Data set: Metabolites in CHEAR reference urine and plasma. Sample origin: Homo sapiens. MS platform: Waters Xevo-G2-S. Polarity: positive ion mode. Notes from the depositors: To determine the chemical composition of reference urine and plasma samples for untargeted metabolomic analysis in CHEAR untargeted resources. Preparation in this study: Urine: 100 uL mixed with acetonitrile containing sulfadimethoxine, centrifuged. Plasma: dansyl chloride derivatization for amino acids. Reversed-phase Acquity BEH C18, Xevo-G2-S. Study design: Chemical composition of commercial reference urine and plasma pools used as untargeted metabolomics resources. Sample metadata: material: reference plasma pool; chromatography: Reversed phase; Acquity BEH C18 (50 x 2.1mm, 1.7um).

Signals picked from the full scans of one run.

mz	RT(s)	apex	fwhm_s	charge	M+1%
146.973	293	2.4e2	6	-	-
139.985	293	2.1e2	11	-	-
111.021	294	7.6e2	29	-	-
146.985	294	2.9e2	12	-	-
349.001	295	3.1e2	5	-	-
98.521	295	3.1e2	8	-	-
279.092	296	6.5e2	17	-	-
110.155	296	3.9e2	27	-	-
242.272	296	3.1e2	4	-	-
98.988	296	2.3e2	12	-	-
137.988	298	9.7e2	23	-	-
113.966	298	3.1e2	22	-	-
279.111	299	3.1e2	12	-	-
111.026	299	3.0e2	6	-	-
102.032	300	5.7e2	26	-	-
351.017	300	3.5e2	9	-	-
175.005	302	1.0e3	7	-	-
349.043	302	3.3e2	6	-	-
109.027	302	2.3e2	11	-	-
351.009	303	4.8e2	13	-	-
139.988	303	3.6e2	18	-	-
229.144	304	3.0e2	21	-	-
242.289	305	8.3e2	9	-	-
175.518	305	2.9e2	11	-	-
175.013	306	3.0e3	14	-	-
182.994	307	8.5e2	7	-	-
99.015	307	2.6e2	6	-	-
109.020	309	2.5e2	20	-	-
348.992	309	2.4e2	9	-	-
102.043	309	2.3e2	14	-	-
349.022	310	1.2e3	14	-	-
176.024	310	2.7e2	7	-	-
113.962	311	3.8e2	6	-	-
349.015	312	1.0e3	8	-	-
177.011	312	2.5e2	5	-	-
346.005	312	2.2e2	5	-	-
112.020	313	2.5e2	28	-	-
137.983	314	5.0e2	8	-	-
528.259	314	3.3e2	8	-	-
242.287	316	9.6e2	6	1	11
528.281	316	5.1e2	7	-	-
110.528	316	2.3e2	6	-	-
175.513	316	2.2e2	12	-	-
141.986	316	2.2e2	6	-	-
279.092	318	7.5e2	17	-	-
194.118	319	3.2e2	13	-	-
351.013	319	2.4e2	10	-	-
111.017	320	4.6e2	6	-	-
111.029	320	3.4e2	23	-	-
183.000	320	3.3e2	9	-	-
141.969	321	4.5e2	12	-	-
102.037	324	6.9e2	5	-	-
137.989	326	1.1e3	40	-	-
98.518	326	7.0e2	14	-	-
139.992	326	2.6e2	20	-	-
90.007	326	2.2e2	9	-	-
279.109	327	3.1e2	9	-	-
139.983	327	2.0e2	7	-	-
182.986	329	2.5e3	56	-	-
112.017	329	3.0e2	5	-	-
103.957	329	2.6e2	30	-	-
144.993	329	2.3e2	8	-	-
183.983	331	2.7e2	5	-	-
102.034	332	8.9e2	12	-	-
98.985	332	5.3e2	18	-	-
139.989	332	2.2e2	13	-	-
139.982	333	2.3e2	6	-	-
144.988	334	6.4e2	9	-	-
81.525	334	2.0e2	10	-	-
146.982	336	4.1e2	35	-	-
242.289	337	6.9e2	12	-	-
111.017	337	4.7e2	11	-	-
334.708	338	2.2e2	6	-	-
334.691	339	4.9e2	7	-	-
99.512	339	2.0e2	5	-	-
137.986	340	9.8e2	11	-	-
110.518	340	6.3e2	22	-	-
110.522	341	8.9e2	35	-	-
110.158	341	2.5e2	12	-	-
242.271	341	2.2e2	9	-	-
111.022	342	8.0e2	52	-	-
137.996	344	4.7e2	5	-	-
229.136	345	2.5e2	4	-	-
242.286	346	8.8e2	10	-	-
103.955	346	2.2e2	16	-	-
139.994	346	2.1e2	11	-	-
137.969	346	2.0e2	11	-	-
141.966	347	8.2e2	6	-	-
110.073	348	8.2e2	8	-	-
156.091	348	4.5e2	9	-	-
242.297	348	3.0e2	10	-	-
156.079	349	2.6e3	6	-	-
156.070	350	7.9e2	7	-	-
90.010	350	2.1e2	4	-	-
110.522	352	6.5e2	7	-	-
175.119	354	7.6e3	6	1	2
98.984	354	5.4e2	17	-	-
112.019	355	3.1e2	8	-	-
122.549	355	2.0e2	6	-	-
109.026	357	4.1e2	23	-	-
223.993	357	3.1e2	14	-	-
224.137	357	2.5e2	11	-	-
175.011	358	2.4e2	9	-	-
147.115	359	3.1e2	7	-	-
146.976	359	2.6e2	14	-	-
144.981	360	6.0e2	6	-	-
130.093	360	3.1e2	7	-	-
130.087	361	6.5e2	7	-	-
109.023	362	3.4e2	8	-	-
139.993	362	2.9e2	10	-	-
167.019	362	2.3e2	9	-	-
125.989	363	3.5e2	10	-	-
242.297	363	2.9e2	7	-	-
90.524	364	2.2e2	17	-	-
110.522	367	8.6e2	13	-	-
242.290	368	6.8e2	6	-	-
102.029	369	4.6e2	13	-	-
229.143	370	2.9e2	11	-	-
167.015	370	2.7e2	8	-	-
279.084	371	4.7e2	8	-	-
154.996	371	2.5e2	16	-	-
146.988	372	2.9e2	17	-	-
111.027	373	4.4e2	10	-	-
234.945	373	2.6e2	8	-	-
98.986	374	3.5e2	17	-	-
81.516	374	2.6e2	13	-	-
234.950	374	2.2e2	7	-	-
89.511	375	1.1e3	5	-	-
109.021	375	3.3e2	8	-	-
242.271	375	2.5e2	18	-	-
111.018	376	6.2e2	8	-	-
183.992	376	2.4e2	7	-	-
110.517	377	4.1e2	11	-	-
90.007	377	2.3e2	10	-	-
194.120	378	3.0e2	26	-	-
146.980	379	3.3e2	22	-	-
109.024	380	4.3e2	24	-	-
133.064	380	2.2e2	16	-	-
144.982	381	7.2e2	11	-	-
125.985	381	3.2e2	24	-	-
154.986	381	2.4e2	10	-	-
110.154	382	3.7e2	19	-	-
113.965	384	4.8e2	15	-	-
139.985	385	2.1e2	9	-	-
110.158	387	3.2e2	4	-	-
81.524	389	3.3e2	17	-	-
144.987	390	7.2e2	16	-	-
96.963	390	3.2e2	4	-	-
146.984	390	2.5e2	7	-	-
98.515	391	1.3e3	12	-	-
125.990	391	2.8e2	10	-	-
194.124	391	2.6e2	13	-	-
182.963	394	2.9e2	10	-	-
112.016	394	2.5e2	9	-	-
154.993	395	3.4e2	12	-	-
81.521	396	7.5e2	11	-	-
98.985	397	4.0e2	22	-	-
234.962	399	2.4e2	16	-	-
193.931	400	3.1e2	16	-	-
99.512	400	2.1e2	9	-	-
112.020	401	3.4e2	17	-	-
110.522	403	8.4e2	38	-	-
98.982	403	3.5e2	13	-	-
146.984	403	2.6e2	17	-	-
279.091	404	6.4e2	21	-	-
113.968	405	2.9e2	11	-	-
138.993	405	2.2e2	11	-	-
111.013	405	2.1e2	9	-	-
139.988	406	3.7e2	10	-	-
144.983	407	6.4e2	23	-	-
81.526	407	3.0e2	14	-	-
146.980	407	2.4e2	17	-	-
132.008	407	2.2e2	7	-	-
81.517	409	4.0e2	12	-	-
109.019	409	2.5e2	9	-	-
125.986	411	3.1e2	28	-	-
111.030	412	2.8e2	18	-	-
96.963	412	2.3e2	10	-	-
112.024	412	2.0e2	6	-	-
113.966	414	6.5e2	14	-	-
110.528	415	3.5e2	10	-	-
109.027	417	2.4e2	4	-	-
229.142	417	2.1e2	30	-	-
172.961	418	2.2e2	16	-	-
242.285	419	7.8e2	17	-	-
631.336	419	4.0e2	7	3	58
631.040	419	3.2e2	8	-	-
111.026	420	4.8e2	8	-	-
631.017	420	4.7e2	7	-	-
99.013	420	2.5e2	35	-	-
99.515	420	2.5e2	13	-	-
631.709	420	2.0e2	5	-	-
141.960	421	2.6e3	79	-	-
141.958	423	2.4e3	11	-	-
144.980	423	4.4e2	7	-	-
139.991	423	3.2e2	8	-	-
81.518	425	6.4e2	14	-	-
81.526	426	3.2e2	7	-	-
404.918	426	2.8e2	12	-	-
194.117	426	2.0e2	16	-	-
